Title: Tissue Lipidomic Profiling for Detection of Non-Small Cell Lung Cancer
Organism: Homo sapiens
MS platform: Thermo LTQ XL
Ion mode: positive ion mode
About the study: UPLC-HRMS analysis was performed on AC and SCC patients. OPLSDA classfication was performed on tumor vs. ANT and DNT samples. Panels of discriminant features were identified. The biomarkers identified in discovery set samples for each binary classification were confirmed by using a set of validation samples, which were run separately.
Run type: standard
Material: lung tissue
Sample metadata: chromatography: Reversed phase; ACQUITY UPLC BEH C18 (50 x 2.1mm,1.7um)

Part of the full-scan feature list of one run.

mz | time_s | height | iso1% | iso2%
169.0972 | 11 | 7.4e4 | - | -
229.2275 | 11 | 6.9e4 | - | -
355.1640 | 11 | 6.3e4 | - | -
490.2704 | 13 | 7.3e4 | - | -
183.0918 | 13 | 6.5e4 | - | -
172.1696 | 15 | 6.7e4 | - | -
158.0489 | 20 | 6.7e4 | - | -
312.1658 | 20 | 6.4e4 | - | -
132.1020 | 28 | 3.9e5 | - | -
179.1179 | 28 | 3.7e5 | - | -
608.3843 | 28 | 3.5e5 | - | -
283.2246 | 28 | 3.3e5 | - | -
327.2013 | 28 | 3.3e5 | - | -
156.1384 | 28 | 2.3e5 | - | -
284.2067 | 28 | 2.2e5 | - | -
658.4117 | 28 | 1.6e5 | - | -
146.1175 | 30 | 3.4e5 | - | -
125.0962 | 30 | 3.1e5 | - | -
200.1644 | 30 | 2.9e5 | - | -
211.1328 | 30 | 2.8e5 | - | -
273.1671 | 30 | 2.5e5 | - | -
186.1488 | 30 | 2.3e5 | - | -
182.1904 | 30 | 2.2e5 | - | -
167.1066 | 30 | 1.8e5 | - | -
132.0809 | 30 | 1.7e5 | - | -
209.1536 | 32 | 3.7e5 | - | -
333.2512 | 32 | 3.1e5 | - | -
100.0762 | 32 | 2.8e5 | - | -
123.0806 | 32 | 2.5e5 | - | -
223.1693 | 32 | 2.4e5 | - | -
181.1222 | 32 | 2.4e5 | - | -
177.1274 | 32 | 1.9e5 | - | -
153.0909 | 32 | 1.6e5 | - | -
155.0702 | 32 | 1.4e5 | - | -
410.3467 | 34 | 3.0e5 | - | -
242.2110 | 34 | 2.5e5 | - | -
304.2852 | 34 | 2.4e5 | - | -
109.1015 | 34 | 2.3e5 | - | -
294.2430 | 34 | 2.2e5 | - | -
237.1847 | 34 | 1.9e5 | - | -
296.3061 | 34 | 1.9e5 | - | -
240.2319 | 37 | 3.9e5 | - | -
332.2796 | 37 | 2.9e5 | - | -
295.2268 | 37 | 1.9e5 | - | -
223.1485 | 37 | 1.8e5 | - | -
476.3329 | 37 | 1.6e5 | - | -
277.1798 | 39 | 3.7e5 | - | -
350.3052 | 39 | 3.5e5 | - | -
199.1692 | 39 | 3.5e5 | - | -
495.4266 | 39 | 3.2e5 | - | -
485.2899 | 39 | 1.7e5 | - | -
262.9976 | 39 | 1.7e5 | - | -
185.0233 | 39 | 1.4e5 | - | -
443.4197 | 41 | 3.3e5 | - | -
269.2108 | 41 | 3.2e5 | - | -
406.2932 | 41 | 2.9e5 | - | -
515.4396 | 41 | 2.7e5 | - | -
132.0656 | 41 | 2.3e5 | - | -
510.4635 | 41 | 2.0e5 | - | -
536.1656 | 41 | 1.4e5 | - | -
314.3413 | 43 | 3.5e5 | - | -
488.3922 | 43 | 2.7e5 | - | -
367.1103 | 43 | 2.3e5 | - | -
284.1335 | 43 | 1.4e5 | - | -
399.3585 | 59 | 3.3e5 | - | -
513.4197 | 60 | 3.4e5 | - | -
158.1176 | 60 | 2.1e5 | - | -
163.1230 | 60 | 2.0e5 | - | -
476.3068 | 60 | 1.9e5 | - | -
136.0870 | 62 | 3.0e5 | - | -
679.4185 | 62 | 2.8e5 | - | -
680.4220 | 62 | 2.6e5 | - | -
368.3159 | 62 | 1.8e5 | - | -
408.3683 | 62 | 1.5e5 | - | -
363.3105 | 64 | 3.5e5 | - | -
570.4577 | 64 | 1.9e5 | - | -
306.3001 | 64 | 1.9e5 | - | -
277.0499 | 64 | 1.8e5 | - | -
483.4161 | 66 | 2.9e5 | - | -
505.3979 | 66 | 2.8e5 | - | -
386.3992 | 66 | 2.6e5 | - | -
356.3161 | 66 | 2.0e5 | - | -
658.4114 | 66 | 1.2e5 | - | -
341.3165 | 66 | 1.0e5 | - | -
245.7332 | 68 | 3.0e5 | - | -
149.0822 | 68 | 1.9e5 | - | -
209.0964 | 68 | 1.6e5 | - | -
291.1953 | 68 | 1.3e5 | - | -
389.3972 | 68 | 1.1e5 | - | -
184.0733 | 70 | 1.0e5 | - | -
169.0972 | 70 | 9.4e4 | - | -
358.3450 | 72 | 3.9e5 | - | -
429.3698 | 72 | 2.9e5 | - | -
358.3869 | 72 | 2.5e5 | - | -
268.2272 | 72 | 2.5e5 | - | -
200.1645 | 72 | 1.9e5 | - | -
128.1072 | 72 | 1.5e5 | - | -
251.2005 | 72 | 1.5e5 | - | -
306.2042 | 74 | 2.2e5 | - | -
116.0822 | 74 | 1.2e5 | - | -
168.1019 | 74 | 1.2e5 | - | -
138.1026 | 76 | 1.6e5 | - | -
716.5524 | 76 | 1.5e5 | - | -
312.1659 | 76 | 1.0e5 | - | -
289.2738 | 76 | 1.0e5 | - | -
568.1921 | 78 | 3.8e5 | 58 | -
575.1054 | 78 | 2.8e5 | - | -
212.2009 | 78 | 2.6e5 | - | -
326.3054 | 78 | 2.4e5 | - | -
413.3835 | 78 | 2.0e5 | - | -
127.0868 | 78 | 1.3e5 | - | -
164.0820 | 78 | 1.2e5 | - | -
141.1023 | 78 | 1.1e5 | - | -
546.4889 | 78 | 1.1e5 | - | -
181.1434 | 78 | 8.3e4 | - | -
559.1317 | 80 | 3.9e5 | - | -
412.3900 | 80 | 2.8e5 | - | -
204.1231 | 80 | 2.5e5 | - | -
162.0705 | 80 | 1.5e5 | - | -
340.2847 | 80 | 1.4e5 | - | -
296.0241 | 80 | 1.1e5 | - | -
173.0814 | 80 | 1.1e5 | - | -
161.0821 | 80 | 1.0e5 | - | -
584.4732 | 82 | 2.7e5 | - | -
256.2634 | 82 | 2.3e5 | - | -
424.3006 | 82 | 1.9e5 | - | -
789.6688 | 82 | 1.9e5 | - | -
540.4476 | 84 | 2.9e5 | - | -
141.0659 | 84 | 1.1e5 | - | -
505.4211 | 86 | 1.6e5 | - | -
136.1121 | 86 | 1.2e5 | - | -
758.2220 | 86 | 1.1e5 | - | -
144.0656 | 86 | 1.1e5 | - | -
166.0861 | 86 | 9.5e4 | - | -
185.0921 | 86 | 8.8e4 | - | -
147.1168 | 88 | 3.9e5 | - | -
149.1326 | 88 | 3.8e5 | - | -
452.3945 | 88 | 3.5e5 | - | -
165.1638 | 88 | 3.5e5 | - | -
133.1013 | 88 | 3.4e5 | - | -
151.1482 | 88 | 3.3e5 | - | -
269.2112 | 88 | 3.2e5 | - | -
286.2375 | 88 | 3.1e5 | - | -
109.1015 | 88 | 3.0e5 | - | -
459.4159 | 88 | 3.0e5 | - | -
266.1519 | 88 | 2.8e5 | - | -
183.1743 | 88 | 2.2e5 | - | -
131.0856 | 88 | 2.1e5 | - | -
137.0962 | 88 | 2.1e5 | - | -
473.3949 | 88 | 2.1e5 | - | -
123.1170 | 88 | 2.1e5 | - | -
685.6089 | 88 | 2.0e5 | - | -
155.1067 | 88 | 2.0e5 | - | -
180.1746 | 88 | 1.7e5 | - | -
154.0050 | 88 | 1.5e5 | - | -
100.0762 | 88 | 1.2e5 | - | -
187.1079 | 88 | 9.6e4 | - | -
222.0198 | 88 | 7.5e4 | - | -
135.1169 | 90 | 2.0e5 | - | -
382.3314 | 90 | 2.0e5 | - | -
119.0858 | 90 | 1.9e5 | - | -
185.0234 | 90 | 1.8e5 | - | -
142.1227 | 90 | 1.7e5 | - | -
209.1775 | 90 | 1.5e5 | - | -
239.2004 | 90 | 1.4e5 | - | -
429.3406 | 90 | 1.3e5 | - | -
270.2792 | 90 | 1.2e5 | - | -
141.0910 | 90 | 1.2e5 | - | -
156.1384 | 90 | 1.1e5 | - | -
283.2632 | 90 | 9.9e4 | - | -
332.3313 | 90 | 9.6e4 | - | -
295.2268 | 90 | 9.5e4 | - | -
253.2162 | 90 | 8.9e4 | - | -
180.0809 | 90 | 7.5e4 | - | -
272.2219 | 92 | 3.0e5 | - | -
313.2736 | 92 | 2.8e5 | - | -
254.2116 | 92 | 1.8e5 | - | -
229.1931 | 92 | 1.7e5 | - | -
311.1642 | 92 | 1.6e5 | - | -
445.2124 | 92 | 1.6e5 | - | -
294.2428 | 92 | 1.3e5 | - | -
408.3685 | 92 | 1.3e5 | - | -
396.2593 | 92 | 1.2e5 | - | -
113.0601 | 92 | 1.1e5 | - | -
1098.6791 | 92 | 1.0e5 | - | -
197.1536 | 92 | 9.9e4 | - | -
181.0648 | 92 | 8.6e4 | - | -
206.1515 | 94 | 2.9e5 | - | -
242.2113 | 94 | 2.2e5 | - | -
146.1652 | 94 | 1.9e5 | - | -
230.1832 | 94 | 1.7e5 | - | -
272.2584 | 94 | 1.3e5 | - | -
161.1325 | 94 | 9.1e4 | - | -
334.3094 | 96 | 3.8e5 | - | -
227.1642 | 96 | 3.5e5 | - | -
340.3210 | 96 | 3.5e5 | - | -
249.1700 | 96 | 3.5e5 | - | -
237.1485 | 96 | 2.9e5 | - | -
262.2015 | 96 | 1.9e5 | - | -
264.1570 | 96 | 1.8e5 | - | -
